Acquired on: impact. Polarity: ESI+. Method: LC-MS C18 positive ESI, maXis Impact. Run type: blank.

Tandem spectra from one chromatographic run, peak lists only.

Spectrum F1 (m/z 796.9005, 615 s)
m/e;Height
87.051;523
117.097;957
175.138;1000
233.181;597
409.270;738
431.282;628
433.283;732
438.298;479
447.293;539
460.305;504
467.316;843
467.815;620
489.320;630
496.333;603
505.332;717
525.354;554
679.459;682
723.490;593

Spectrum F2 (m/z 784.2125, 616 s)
m/e;Height
117.097;159
380.249;126
409.269;180
438.291;203
447.296;173
467.312;257
496.335;180
496.835;135
505.336;131
525.351;175
525.858;114
554.373;171
563.378;121
583.395;117
621.422;125
679.461;118
737.504;152
784.211;1000

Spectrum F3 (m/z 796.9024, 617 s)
m/e;Height
117.097;821
175.138;1000
233.179;543
389.250;500
409.271;517
433.284;435
438.289;461
467.299;407
489.326;519
496.334;519
505.335;610
525.349;630
563.377;522
583.896;431
621.417;588
737.503;539
793.508;554
794.506;422

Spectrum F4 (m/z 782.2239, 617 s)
m/e;Height
117.097;703
175.138;698
186.130;447
380.249;544
389.254;550
409.270;883
438.290;1000
447.294;792
467.312;925
467.814;453
496.331;850
505.336;661
525.354;725
554.372;659
563.375;634
621.422;736
679.458;569
737.502;721

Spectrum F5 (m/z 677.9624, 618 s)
m/e;Height
389.254;172
405.256;143
409.272;218
438.288;182
447.299;156
467.320;205
496.327;280
505.341;166
525.350;174
554.370;191
569.380;154
583.405;158
612.411;156
667.422;141
674.465;163
675.450;289
675.944;146
677.958;1000

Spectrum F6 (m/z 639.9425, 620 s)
m/e;Height
87.051;836
157.128;619
177.126;734
322.874;624
390.854;903
409.270;497
430.843;473
438.292;940
447.295;734
460.308;515
496.831;667
504.324;655
505.336;643
554.379;473
621.413;539
636.950;685
637.184;940
637.440;1000

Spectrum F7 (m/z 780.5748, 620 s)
m/e;Height
117.097;759
175.138;581
233.180;477
380.250;560
389.255;559
409.269;726
438.290;1000
447.294;625
467.311;847
496.333;875
496.835;473
505.335;689
525.353;743
554.375;636
563.377;500
621.418;565
679.460;483
737.502;761

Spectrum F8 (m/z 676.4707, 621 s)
m/e;Height
117.098;336
175.141;463
371.242;349
389.253;461
409.264;476
431.270;328
438.289;541
438.797;476
467.309;780
496.333;509
525.354;571
583.392;627
621.417;412
673.461;664
673.710;1000
673.961;808
674.209;879
674.706;364

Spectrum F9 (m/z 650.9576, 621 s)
m/e;Height
117.099;522
175.139;529
380.256;596
389.248;388
438.285;823
447.298;772
467.311;612
496.332;415
496.839;478
525.356;388
554.376;913
554.882;462
583.895;542
621.429;465
647.384;425
647.443;1000
648.439;498
649.412;472

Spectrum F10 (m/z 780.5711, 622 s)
m/e;Height
117.097;636
175.139;562
186.129;495
380.250;683
409.272;858
438.290;993
438.794;532
447.296;614
467.312;1000
467.811;504
496.333;988
505.337;533
525.353;771
554.375;769
563.378;565
621.420;549
679.462;556
737.502;634

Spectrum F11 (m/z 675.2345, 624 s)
m/e;Height
117.098;522
157.125;566
175.138;773
380.751;612
409.269;697
410.264;449
438.293;863
447.295;568
467.313;561
489.322;471
496.327;536
519.332;471
525.350;573
525.855;500
554.877;490
641.431;556
673.456;1000
673.709;895

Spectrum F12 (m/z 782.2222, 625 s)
m/e;Height
117.097;916
175.138;631
380.250;527
389.256;549
409.269;615
438.289;1000
438.793;479
447.295;627
467.312;878
496.332;846
505.335;587
525.351;662
554.373;535
563.377;537
583.395;486
621.418;563
679.459;619
737.503;633

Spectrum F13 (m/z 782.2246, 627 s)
m/e;Height
117.097;1000
175.138;795
380.250;420
389.252;575
409.270;800
409.770;448
438.292;825
447.293;792
467.314;874
496.331;817
496.836;426
505.334;588
525.352;887
554.372;527
563.376;508
621.416;506
679.460;507
737.503;751

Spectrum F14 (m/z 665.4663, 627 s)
m/e;Height
87.052;152
90.985;140
117.097;108
158.967;186
175.141;109
226.954;241
438.288;128
439.292;107
467.308;126
497.333;133
583.383;130
662.447;516
662.703;869
662.954;1000
663.202;396
663.451;457
663.702;119
663.962;125

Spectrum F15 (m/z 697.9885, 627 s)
m/e;Height
87.052;710
117.097;1000
157.129;520
175.139;776
226.957;944
233.180;698
409.268;685
447.292;751
467.309;804
496.328;713
496.832;645
583.391;567
620.418;514
621.412;527
677.953;576
695.226;555
695.477;885
695.733;580

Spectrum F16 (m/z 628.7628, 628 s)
m/e;Height
90.987;63
117.097;61
158.972;76
175.138;80
218.924;85
226.954;162
233.175;73
313.204;51
331.214;68
382.825;56
389.253;86
438.297;69
496.331;68
505.344;53
511.334;51
628.762;1000

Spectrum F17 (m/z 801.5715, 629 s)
m/e;Height
117.097;551
175.137;468
409.268;458
438.292;463
438.795;363
447.294;330
467.306;538
496.832;373
525.355;541
679.460;340
737.498;346
783.542;436
783.878;479
795.543;385
798.217;900
798.553;1000
798.889;864
799.222;419

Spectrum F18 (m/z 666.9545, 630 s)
m/e;Height
87.050;229
117.096;201
158.971;146
226.955;350
359.222;121
380.251;134
402.263;126
409.270;108
438.292;168
467.312;165
496.333;151
496.842;128
525.851;130
554.370;113
583.392;144
642.429;117
663.464;191
666.956;1000

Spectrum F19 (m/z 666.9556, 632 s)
m/e;Height
87.051;148
117.099;157
158.971;124
226.955;373
391.234;107
460.305;118
467.312;113
482.317;102
496.330;124
497.330;117
497.823;149
525.352;141
583.403;138
584.386;148
613.409;97
623.392;106
663.450;179
666.953;1000

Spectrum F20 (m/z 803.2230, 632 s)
m/e;Height
117.098;111
175.138;117
380.248;99
389.254;123
409.271;140
409.769;105
438.289;170
447.296;120
467.315;185
467.818;119
496.337;150
525.354;132
679.468;103
737.502;131
783.531;118
783.878;93
795.544;98
803.224;1000

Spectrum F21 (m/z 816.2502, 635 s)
m/e;Height
99.087;506
117.097;738
157.129;745
175.138;887
233.180;563
409.271;431
431.281;428
460.303;491
467.311;530
489.332;580
489.825;398
496.833;435
518.354;565
547.366;543
583.898;470
781.532;413
795.551;634
814.544;1000

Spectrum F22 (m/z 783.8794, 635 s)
m/e;Height
117.097;124
186.130;90
380.248;68
389.252;82
409.270;150
438.290;133
447.300;109
467.316;138
467.821;74
496.336;133
496.831;85
505.333;81
525.355;91
563.383;117
621.421;83
679.459;111
737.504;92
783.879;1000

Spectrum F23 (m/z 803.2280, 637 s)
m/e;Height
409.275;117
438.291;163
447.296;106
467.314;160
496.336;182
496.833;131
505.336;103
525.354;170
525.857;90
554.371;119
563.378;103
583.396;91
612.419;93
621.419;111
679.463;101
737.501;104
795.549;92
803.224;1000

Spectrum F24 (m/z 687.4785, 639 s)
m/e;Height
115.081;397
117.098;612
157.109;522
175.137;1000
380.244;425
409.268;572
409.769;619
438.289;922
445.292;422
447.295;494
467.309;428
483.316;400
496.332;491
505.333;409
525.352;788
540.354;447
679.471;447
685.456;460

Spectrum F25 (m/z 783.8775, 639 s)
m/e;Height
117.097;91
175.137;76
380.245;86
389.253;112
409.268;116
438.289;176
438.792;88
467.312;277
496.333;100
505.333;83
525.357;111
554.373;130
583.397;105
612.417;96
621.417;82
679.465;115
737.496;121
783.877;1000

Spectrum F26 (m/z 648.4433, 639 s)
m/e;Height
117.098;179
157.127;73
186.128;116
244.176;70
313.201;101
389.249;84
409.269;112
438.291;124
438.788;113
467.312;119
496.333;139
505.337;78
525.351;114
554.373;113
583.388;91
646.428;155
646.927;142
648.443;1000

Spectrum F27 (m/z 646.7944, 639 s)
m/e;Height
87.052;283
117.097;598
175.137;545
233.179;371
313.201;322
380.248;320
409.269;437
438.293;497
447.294;336
467.314;373
496.335;430
525.352;459
554.369;294
563.381;362
644.441;907
644.692;1000
644.949;548
645.190;400

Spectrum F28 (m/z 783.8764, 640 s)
m/e;Height
117.097;176
175.139;116
186.126;107
389.250;128
409.270;121
438.286;107
438.792;101
447.295;115
467.313;210
467.818;91
496.332;167
496.830;106
525.349;160
554.372;121
563.374;105
679.458;122
737.499;97
783.875;1000

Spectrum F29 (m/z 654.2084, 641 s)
m/e;Height
117.098;70
158.969;115
313.204;74
409.776;85
496.328;79
496.834;83
525.353;81
547.364;66
554.377;119
612.412;84
621.417;81
651.444;772
651.695;1000
651.775;66
651.946;630
652.200;792
652.441;243
652.682;89

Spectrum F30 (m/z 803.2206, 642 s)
m/e;Height
117.097;123
175.138;114
186.129;81
380.249;102
409.266;131
438.289;164
447.292;100
467.309;166
496.334;124
505.333;96
525.353;150
554.373;133
583.394;84
621.417;83
679.460;112
737.502;77
795.549;83
803.220;1000

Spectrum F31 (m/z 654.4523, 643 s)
m/e;Height
87.051;93
117.096;90
175.135;89
179.122;69
218.924;77
409.270;87
446.288;131
467.307;87
496.336;117
496.833;70
554.374;131
554.879;85
651.442;952
651.695;1000
651.945;980
652.200;569
652.448;346
652.701;149

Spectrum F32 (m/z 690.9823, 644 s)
m/e;Height
87.049;93
117.098;123
158.969;119
216.926;126
226.956;179
389.251;111
409.267;102
438.298;98
467.308;100
505.333;99
679.455;112
687.968;605
688.222;855
688.470;876
688.718;1000
688.970;627
689.215;193
689.457;219

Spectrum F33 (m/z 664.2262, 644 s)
m/e;Height
87.051;342
115.083;250
158.970;385
175.136;308
226.955;721
380.250;272
409.270;487
438.291;319
467.314;347
496.331;392
497.326;366
518.344;368
525.346;285
554.370;297
584.378;282
623.398;313
662.449;726
662.704;1000

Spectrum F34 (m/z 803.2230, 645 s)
m/e;Height
117.097;101
389.255;108
409.270;104
438.292;166
447.296;102
467.312;184
496.333;155
496.837;91
505.336;92
525.354;123
525.857;100
554.375;108
583.399;90
612.420;85
679.461;89
737.499;106
795.543;117
803.227;1000

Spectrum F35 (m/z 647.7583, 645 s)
m/e;Height
87.051;137
117.097;260
175.140;118
380.254;179
389.253;98
409.271;181
438.291;136
467.315;141
487.327;107
496.331;187
496.836;97
525.350;148
554.374;96
644.436;270
644.695;450
644.945;409
645.200;185
647.762;1000

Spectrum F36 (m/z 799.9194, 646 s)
m/e;Height
117.097;606
175.139;660
186.128;463
380.250;547
389.253;456
409.271;621
438.290;1000
447.294;740
467.310;824
467.816;450
496.334;832
496.835;467
505.339;496
525.357;602
554.376;519
679.459;542
737.506;526
795.544;520

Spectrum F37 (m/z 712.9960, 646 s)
m/e;Height
87.051;217
99.091;208
117.099;474
157.128;220
175.138;311
577.381;207
679.456;205
692.468;214
692.732;255
699.230;259
709.483;339
709.740;543
709.988;615
710.239;1000
710.481;808
710.730;303
710.981;317
711.477;227

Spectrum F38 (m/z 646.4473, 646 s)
m/e;Height
87.050;263
117.098;323
215.150;181
226.955;169
380.248;181
389.252;216
409.270;344
467.310;261
496.336;193
496.835;272
505.334;186
525.357;344
525.846;167
554.374;343
583.903;228
644.437;1000
644.691;842
644.940;963

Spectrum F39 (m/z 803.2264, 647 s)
m/e;Height
117.097;118
175.138;113
380.248;112
389.253;98
409.269;112
438.290;157
447.297;98
467.312;114
496.332;136
496.833;111
505.337;89
525.352;165
554.373;108
583.392;99
679.460;102
737.501;120
795.543;137
803.224;1000

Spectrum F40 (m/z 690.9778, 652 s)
m/e;Height
87.053;98
175.137;107
216.926;121
226.955;170
447.293;124
467.310;95
467.814;92
496.331;142
554.872;116
612.920;91
667.450;106
667.792;117
687.972;705
688.221;755
688.474;1000
688.723;622
688.973;335
689.454;225

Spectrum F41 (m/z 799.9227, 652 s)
m/e;Height
117.098;657
175.140;550
380.249;541
409.272;744
409.775;434
438.289;1000
438.791;471
447.294;661
467.311;975
496.331;840
505.338;543
525.354;752
554.375;806
583.398;534
621.415;552
679.462;531
737.502;695
795.545;745

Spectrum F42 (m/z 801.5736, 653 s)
m/e;Height
117.097;807
157.126;464
175.137;425
389.255;511
409.268;750
438.289;787
438.793;457
447.292;741
467.308;1000
496.331;780
505.330;434
525.355;563
525.855;418
554.373;590
563.380;446
621.418;430
737.500;484
795.548;525

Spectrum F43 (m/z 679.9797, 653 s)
m/e;Height
117.098;115
175.140;144
438.291;221
467.300;108
496.332;298
583.391;123
666.446;168
676.452;147
676.792;146
676.963;256
677.217;483
677.412;1000
677.459;661
677.711;900
677.963;646
678.208;304
678.414;306
678.461;185

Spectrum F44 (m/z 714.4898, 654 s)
m/e;Height
117.096;278
226.952;281
233.173;207
380.256;253
409.267;246
409.767;188
438.291;318
447.293;207
467.309;189
468.317;192
496.330;228
554.371;176
563.381;221
570.373;171
583.402;266
699.477;215
712.479;175
714.483;1000

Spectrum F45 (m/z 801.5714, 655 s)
m/e;Height
117.097;1000
175.139;921
380.250;482
389.256;494
409.271;726
438.290;758
447.297;686
467.308;698
496.333;967
505.335;514
525.354;824
554.375;741
563.379;698
583.398;553
621.417;499
679.462;592
737.497;587
795.549;581

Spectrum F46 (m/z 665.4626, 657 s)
m/e;Height
87.051;892
117.096;333
158.970;409
175.137;396
226.956;1000
409.270;333
438.292;287
447.295;264
467.310;357
496.332;283
496.842;257
505.335;329
525.357;268
554.376;289
563.380;264
651.431;321
662.454;437
662.710;378

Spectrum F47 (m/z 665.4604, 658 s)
m/e;Height
87.052;890
117.097;559
158.969;493
175.136;482
203.136;271
226.957;1000
380.247;227
409.269;256
438.287;328
447.296;365
467.311;234
467.813;378
496.323;254
505.338;245
583.401;248
662.447;288
662.709;275
663.458;334

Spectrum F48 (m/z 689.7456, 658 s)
m/e;Height
99.086;178
226.957;217
467.308;186
496.331;166
554.377;212
569.384;140
583.402;152
583.895;137
667.788;158
679.462;175
686.124;157
686.455;291
686.802;574
687.136;474
687.474;406
687.803;217
687.973;681
688.225;1000

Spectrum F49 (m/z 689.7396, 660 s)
m/e;Height
175.137;163
226.959;200
438.290;171
467.312;152
496.330;171
554.371;204
554.877;154
583.394;176
583.900;143
612.915;134
686.122;285
686.454;542
686.799;1000
687.138;783
687.474;499
687.808;279
687.968;674
688.220;952

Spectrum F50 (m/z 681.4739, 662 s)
m/e;Height
87.050;255
99.087;156
117.098;309
203.134;152
226.957;160
255.160;147
409.268;194
438.292;274
467.317;163
496.334;151
497.329;132
554.879;140
583.412;169
649.426;140
677.966;136
678.416;362
679.460;325
681.469;1000

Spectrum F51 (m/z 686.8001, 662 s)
m/e;Height
87.052;203
117.098;151
175.138;158
186.128;174
313.204;107
389.253;141
409.268;194
424.281;116
496.344;114
505.334;98
525.856;98
547.374;102
554.379;109
583.393;157
598.400;121
679.464;138
683.446;94
686.795;1000

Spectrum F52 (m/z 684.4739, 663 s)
m/e;Height
87.051;347
117.096;130
175.138;128
203.132;93
226.957;92
233.180;104
389.254;92
409.275;82
438.293;88
467.314;82
670.210;93
680.967;480
681.217;1000
681.468;941
681.718;471
681.969;312
682.219;161
682.459;99

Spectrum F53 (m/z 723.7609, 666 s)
m/e;Height
115.082;497
117.098;552
158.972;459
175.136;769
226.957;1000
381.239;419
402.256;410
409.272;731
410.259;468
496.330;685
554.374;367
563.376;555
583.396;518
612.426;373
670.460;402
709.480;367
720.752;434
721.487;494

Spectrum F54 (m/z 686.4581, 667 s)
m/e;Height
87.052;306
115.083;107
117.097;147
175.139;114
186.130;75
200.129;59
203.132;94
313.199;69
389.260;61
447.300;65
475.289;66
482.322;63
533.329;62
554.380;63
621.420;68
641.446;59
679.459;67
686.458;1000

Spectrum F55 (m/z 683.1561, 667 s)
m/e;Height
87.051;225
117.098;155
157.129;90
226.958;60
389.252;88
409.273;69
447.298;74
460.307;63
467.310;89
496.335;60
496.837;68
525.355;91
679.460;97
680.469;128
680.721;67
680.968;823
681.216;1000
681.467;955

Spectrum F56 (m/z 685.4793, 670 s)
m/e;Height
87.051;1000
117.096;602
157.128;499
175.139;606
216.928;382
409.276;370
417.249;398
438.294;485
467.315;461
496.332;323
563.376;323
670.462;639
670.794;318
671.114;471
679.460;597
681.695;323
681.970;644
682.462;471

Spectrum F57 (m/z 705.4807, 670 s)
m/e;Height
117.097;157
158.967;138
226.956;637
233.176;142
362.929;135
431.281;105
467.305;105
496.333;125
525.356;126
554.371;106
702.155;106
702.485;127
702.735;140
702.977;733
703.228;1000
703.477;887
703.726;603
705.471;531

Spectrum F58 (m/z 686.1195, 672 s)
m/e;Height
87.051;147
117.097;171
157.127;121
158.968;72
175.139;129
371.240;87
380.248;88
389.254;81
409.278;98
467.313;91
467.816;101
496.331;122
505.329;76
670.200;72
679.460;104
683.447;77
684.448;73
686.121;1000

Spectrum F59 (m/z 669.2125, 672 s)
m/e;Height
90.982;159
158.968;218
226.955;606
409.266;121
447.292;110
525.351;133
576.395;104
583.401;109
620.413;112
665.966;416
666.207;1000
666.457;701
666.703;653
666.772;229
666.958;309
667.114;338
667.206;187
667.438;226

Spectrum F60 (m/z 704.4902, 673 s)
m/e;Height
87.051;390
99.088;179
117.098;196
175.138;168
226.955;883
362.927;288
380.745;145
438.290;147
467.312;182
505.333;170
525.356;194
554.378;196
583.395;147
691.974;158
692.228;190
702.481;276
702.729;271
702.980;1000
